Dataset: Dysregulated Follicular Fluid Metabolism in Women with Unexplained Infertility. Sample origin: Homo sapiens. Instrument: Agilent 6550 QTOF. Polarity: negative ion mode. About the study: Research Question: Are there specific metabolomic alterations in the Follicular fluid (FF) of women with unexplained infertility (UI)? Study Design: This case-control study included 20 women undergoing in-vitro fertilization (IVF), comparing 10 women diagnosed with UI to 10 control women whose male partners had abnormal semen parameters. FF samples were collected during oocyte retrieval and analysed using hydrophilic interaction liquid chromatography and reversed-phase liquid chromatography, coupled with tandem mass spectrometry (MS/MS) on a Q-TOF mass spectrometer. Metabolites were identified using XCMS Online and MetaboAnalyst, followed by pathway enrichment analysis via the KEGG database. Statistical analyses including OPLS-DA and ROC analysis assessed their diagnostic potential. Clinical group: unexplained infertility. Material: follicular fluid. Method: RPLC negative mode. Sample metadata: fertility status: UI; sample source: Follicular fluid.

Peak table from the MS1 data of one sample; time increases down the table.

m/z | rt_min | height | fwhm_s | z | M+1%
145.8833 | 16.98 | 4.7e2 | 23 | - | -
504.3071 | 17.02 | 2.4e3 | 18 | 1 | 38
588.2584 | 17.02 | 2.2e3 | 18 | 1 | 30
186.8746 | 17.02 | 7.3e2 | 27 | - | -
139.0003 | 17.02 | 6.3e2 | 8 | - | -
281.2473 | 17.02 | 4.9e2 | 37 | - | -
355.0021 | 17.03 | 8.6e2 | 9 | - | -
507.3266 | 17.03 | 7.6e2 | 11 | - | -
167.8341 | 17.03 | 5.0e2 | 36 | - | -
406.9952 | 17.05 | 9.0e2 | 11 | - | -
133.0122 | 17.05 | 4.4e2 | 14 | - | -
223.0163 | 17.10 | 3.9e2 | 11 | - | -
171.0177 | 17.13 | 8.2e2 | 13 | - | -
220.8481 | 17.15 | 4.4e2 | 13 | - | -
190.0120 | 17.17 | 5.9e2 | 13 | - | -
322.9915 | 17.17 | 5.6e2 | 8 | - | -
388.9704 | 17.17 | 4.5e2 | 8 | - | -
139.0025 | 17.17 | 3.6e2 | 16 | - | -
267.0065 | 17.22 | 7.6e2 | 7 | - | -
282.9802 | 17.22 | 5.8e2 | 8 | - | -
146.0225 | 17.22 | 2.9e2 | 7 | - | -
200.9978 | 17.23 | 7.2e2 | 13 | - | -
238.9928 | 17.23 | 5.3e2 | 8 | - | -
191.0146 | 17.23 | 3.5e2 | 5 | - | -
136.8617 | 17.25 | 1.8e3 | 32 | - | -
171.8381 | 17.25 | 7.1e2 | 17 | - | -
154.9653 | 17.25 | 3.8e2 | 17 | - | -
341.0035 | 17.27 | 6.5e2 | 11 | - | -
166.9235 | 17.27 | 3.8e2 | 10 | - | -
198.9531 | 17.28 | 9.9e2 | 24 | - | -
260.9972 | 17.28 | 5.0e2 | 15 | - | -
248.9904 | 17.28 | 4.5e2 | 5 | - | -
258.9201 | 17.28 | 4.1e2 | 22 | - | -
276.9927 | 17.30 | 5.7e2 | 8 | - | -
185.0049 | 17.30 | 4.4e2 | 19 | - | -
316.8779 | 17.30 | 3.8e2 | 5 | - | -
232.7990 | 17.30 | 3.7e2 | 18 | - | -
166.9931 | 17.32 | 6.8e2 | 15 | - | -
313.8788 | 17.32 | 6.4e2 | 23 | - | -
263.8500 | 17.32 | 5.2e2 | 24 | - | -
